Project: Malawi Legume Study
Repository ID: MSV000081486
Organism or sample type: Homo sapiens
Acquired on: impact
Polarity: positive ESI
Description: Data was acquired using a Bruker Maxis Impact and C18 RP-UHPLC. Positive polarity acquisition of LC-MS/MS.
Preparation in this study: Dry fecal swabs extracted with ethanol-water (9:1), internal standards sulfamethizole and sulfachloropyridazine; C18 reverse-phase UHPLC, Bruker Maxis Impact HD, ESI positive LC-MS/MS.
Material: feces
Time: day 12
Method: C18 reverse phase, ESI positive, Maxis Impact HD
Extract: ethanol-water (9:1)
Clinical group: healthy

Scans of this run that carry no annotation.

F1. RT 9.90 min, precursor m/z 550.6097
80.9408 120
82.9445 72
90.9753 79
158.9642 199
162.9937 76
193.0361 76
203.1254 85
208.2093 120
212.0458 76
216.9221 88
218.9124 142
226.9535 170
237.1169 95
243.8479 98
295.8770 107
298.3476 999
299.3434 170
300.8834 98
304.9903 91
310.9725 82
311.9471 88
343.2194 110
357.7832 101
493.2546 98
501.2668 88
507.8952 123
547.3349 82
548.3489 123

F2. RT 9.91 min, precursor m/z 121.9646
82.0607 25
98.9386 28
121.9662 999

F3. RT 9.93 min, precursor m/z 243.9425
85.0979 52
90.9791 160
107.9639 180
121.1003 115
125.0590 65
133.9772 59
145.0660 88
177.0539 75
184.8781 59
187.1067 62
188.9909 52
204.0477 85
222.1414 59
229.0906 69
242.2410 115
242.2849 999

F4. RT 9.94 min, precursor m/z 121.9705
120.9892 80
121.9342 108
121.9655 999
122.0707 64
122.0958 412

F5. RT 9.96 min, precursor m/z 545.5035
90.9762 147
107.9669 114
165.0456 110
195.9783 114
205.0451 110
208.9118 106
209.0114 90
211.0396 90
218.9150 90
243.9390 139
284.8173 122
295.8929 179
306.8977 192
331.9416 106
336.9953 139
342.7769 98
346.7935 151
365.9913 98
368.0604 126
376.9400 102
413.0071 130
435.1018 139
453.8554 139
488.3864 102
524.3981 90
543.2753 102
543.4833 118
545.4989 999

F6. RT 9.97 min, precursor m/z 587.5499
80.9484 105
90.9764 111
171.0200 48
184.8875 68
191.0221 72
204.0454 48
216.9244 87
217.9401 44
226.9521 191
255.0102 46
277.1220 50
280.9300 55
331.9378 68
352.8874 118
382.1489 46
386.9590 52
411.1932 48
453.1714 61
464.8213 52
494.9039 111
517.2662 55
544.9631 52
554.3552 46
584.4954 50
584.8732 57
585.2507 54
585.4699 55
587.5463 999

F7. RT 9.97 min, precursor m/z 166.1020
80.9448 55
83.0598 116
107.0610 82
124.0872 999
125.0856 153
132.0767 35
148.0889 229
149.0875 51
150.0637 51
150.1122 33

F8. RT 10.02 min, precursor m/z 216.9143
80.9484 999
82.9487 123
90.9761 97
148.0564 102
166.9496 102
175.0944 108
215.0681 102
215.1757 92
215.2676 128

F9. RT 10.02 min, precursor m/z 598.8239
90.9766 184
104.0097 68
147.0139 68
148.0056 85
158.9619 161
195.0064 99
213.9767 71
226.9513 999
229.9646 91
266.9831 105
283.1167 71
294.9317 181
316.9638 76
329.1237 76
362.9235 127
368.9456 82
386.3725 96
386.9770 71
407.2673 96
408.9477 74
417.1552 82
430.9112 116
436.9371 93
483.9403 71
490.9790 74
504.9204 195
527.4157 99
595.4796 82

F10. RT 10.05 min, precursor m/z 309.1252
80.9350 449
90.9749 999
122.0009 469
139.0329 530
192.1158 612
195.9595 326
226.9498 367
247.1760 714
257.0243 510
258.0714 510
267.9706 489
289.2281 673
307.1710 388

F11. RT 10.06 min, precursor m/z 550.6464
89.0569 132
118.9601 123
137.0596 144
151.9688 123
158.9651 370
174.9412 115
216.9239 177
222.9949 107
226.9499 218
229.9577 99
243.9442 99
247.9386 99
247.9846 103
267.0754 103
298.3475 999
299.3506 399
329.9626 107
341.0242 140
344.9091 128
382.9814 119
398.9958 136
417.2638 148
424.8545 181
481.2088 148
486.5208 111
511.9624 128
525.1321 107
547.3449 103

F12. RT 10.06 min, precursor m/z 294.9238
90.9757 999
155.1218 66
158.9355 54
158.9641 639
159.1141 43
159.9697 41
161.1550 33
168.0340 52
173.0827 35
179.0761 54
187.0321 45
188.0358 46
226.0131 43
226.9530 556
227.1919 50
227.9501 45
234.1862 35
235.2348 43
251.1617 58
254.1461 35
254.9720 41
266.0574 39
293.1049 68
293.1339 77

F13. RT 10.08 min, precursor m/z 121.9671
82.0636 179
83.0586 88
106.0653 77
121.9655 999

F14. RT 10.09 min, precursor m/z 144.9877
121.9660 999
123.9667 64
131.9612 105

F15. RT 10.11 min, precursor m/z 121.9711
106.0655 999
108.0683 903

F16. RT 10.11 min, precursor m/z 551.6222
94.0633 28
104.9948 35
122.9829 24
139.0414 20
174.9536 21
184.9772 24
214.9890 21
216.9051 43
226.9524 35
232.2153 24
243.9408 22
298.3453 231
299.3456 56
352.8853 22
355.8481 22
374.0067 23
407.1833 20
484.9577 31
491.3809 26
499.3277 20
504.0584 20
505.9250 23
510.9935 22
530.3446 25
537.0184 21
542.1830 26
549.0059 29
551.6277 999

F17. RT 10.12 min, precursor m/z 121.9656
106.0646 208
107.0625 156
121.9652 999

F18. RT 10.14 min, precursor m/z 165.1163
83.0575 129
84.0418 115
107.0601 67
123.0611 73
124.0879 999
125.0800 73
147.0674 59

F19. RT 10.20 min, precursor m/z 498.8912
90.9748 146
158.9427 41
158.9641 253
160.9786 66
169.0330 47
174.9170 60
184.1157 43
184.8857 35
226.9512 999
228.9585 47
245.1812 45
261.1424 51
263.9522 41
268.9410 43
283.8464 45
292.9618 49
294.9397 101
317.8882 43
328.9397 66
355.9171 41
362.9212 43
364.0918 49
367.1410 66
386.7964 45
392.7617 41
427.1655 41
428.9651 74
465.5150 39

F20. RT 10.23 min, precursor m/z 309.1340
87.9728 56
90.9807 62
94.0656 77
107.9690 82
140.9744 68
172.9748 80
185.0444 50
193.0802 62
195.9746 242
213.9827 59
223.0982 65
230.0633 71
240.9166 53
241.9802 62
243.9198 65
262.9934 80
263.9532 97
264.1035 85
267.1599 65
268.9984 130
284.0126 53
285.0251 50
307.1346 109
309.1299 999

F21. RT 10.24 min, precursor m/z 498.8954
90.9747 129
157.0022 76
158.9667 221
161.1389 42
162.9957 60
226.7873 44
226.9498 999
227.9547 62
229.0428 60
235.0303 54
237.9625 46
265.1037 74
295.8997 46
296.9958 42
299.0006 50
317.8839 42
327.8808 52
347.9852 48
362.9239 137
363.1824 42
428.9460 96
429.3135 46
430.9189 48
433.2294 48
450.9634 44
496.3264 52
496.8116 56
497.2319 44

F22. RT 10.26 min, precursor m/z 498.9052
87.9781 43
90.9753 182
101.0691 47
107.9627 36
140.9754 38
158.9335 43
158.9644 278
160.9677 50
213.2451 38
226.0671 42
226.9541 999
227.9474 43
242.2852 40
252.8686 38
261.1464 36
269.0379 36
294.9434 97
297.0092 49
298.9433 36
315.1142 38
361.2762 43
362.9296 198
364.9875 43
365.0165 78
411.1577 42
496.3280 118
496.8867 49
497.3589 57

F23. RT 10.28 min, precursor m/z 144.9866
121.9300 22
121.9656 999
123.9641 25
131.9603 109

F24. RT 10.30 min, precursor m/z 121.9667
103.9585 58
121.9661 999

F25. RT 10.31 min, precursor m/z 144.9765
121.9659 999
123.9629 117
131.9641 45

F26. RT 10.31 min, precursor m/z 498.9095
87.0449 62
90.9769 266
129.9956 54
135.9697 54
158.9641 361
184.8950 60
209.0761 64
212.9722 60
226.8555 56
226.9215 71
226.9513 999
253.0702 54
282.1183 92
294.9375 163
295.8938 47
307.0176 45
317.9965 47
329.0367 60
338.9416 45
362.9251 226
415.2261 86
416.0198 47
428.9517 45
429.0066 62
429.0926 58
453.2644 47
496.3354 163
497.2067 47

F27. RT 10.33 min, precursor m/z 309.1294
90.9747 200
107.9682 54
124.0841 39
140.9579 42
168.0395 49
169.0392 59
172.9810 308
173.0505 66
174.9454 110
175.0111 42
237.0930 46
251.1240 88
260.8471 46
293.1346 39
307.1472 78
309.1323 999

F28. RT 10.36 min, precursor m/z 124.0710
83.0623 999
107.0574 731

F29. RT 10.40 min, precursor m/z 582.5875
90.9786 117
147.0166 94
158.9667 292
191.1954 117
195.9710 211
200.1258 91
211.0943 78
226.9459 191
243.9510 117
263.9358 114
263.9604 84
269.1137 101
281.2989 114
282.2788 999
283.2809 224
284.2953 126
286.8284 91
299.3095 311
358.9564 84
380.9386 94
399.9328 101
414.0065 78
469.9176 143
469.9868 97
537.5264 539
538.5430 214
539.5726 84
579.6651 143

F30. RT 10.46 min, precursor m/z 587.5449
83.0105 37
90.9744 52
152.0077 43
195.9738 36
201.0052 35
216.9244 35
224.1180 36
226.9236 43
226.9549 135
283.2764 37
295.8933 37
327.2160 40
331.9444 40
352.8951 68
354.8846 39
368.9933 36
401.0247 45
408.1678 36
420.8997 65
448.9107 42
494.9090 101
519.6243 37
520.9789 40
522.9493 72
539.2245 39
585.4249 43
585.5121 40
587.5518 999

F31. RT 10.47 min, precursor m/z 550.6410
158.9677 286
199.8231 158
203.1290 146
212.8757 231
226.9532 329
227.7872 152
243.9335 152
255.8891 189
298.3483 986
298.8812 152
299.3508 999
300.3542 219
320.9484 152
328.0863 189
337.0934 183
348.1206 201
380.9215 207
411.2405 152
412.6806 158
415.9630 152
433.9929 158
436.9453 292
502.9633 152
534.4193 152
547.3322 219
548.2908 201
548.3315 268
548.6165 177

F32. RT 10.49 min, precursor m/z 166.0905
80.9486 43
81.0433 58
84.0404 95
120.0543 39
121.9725 45
123.0983 52
124.0859 999
125.0720 80
125.0906 116
147.0894 34
148.0917 125
149.0849 34

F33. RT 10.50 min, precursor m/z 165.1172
108.0573 70
119.9727 62
124.0857 999
125.0711 177
135.0824 68
147.0921 93
149.0912 82

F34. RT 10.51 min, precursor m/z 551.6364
158.9650 63
191.0144 22
216.9192 49
268.2964 21
279.2849 25
280.0724 23
282.0329 20
297.2684 21
297.3351 25
298.3151 21
298.3494 336
299.3471 118
344.9322 18
345.2521 19
347.0158 20
349.1628 32
365.7353 23
382.9729 36
411.9468 24
466.0413 20
482.9608 35
484.0714 24
484.5717 25
493.3162 19
512.8825 23
525.4517 24
548.5237 21
551.6318 999
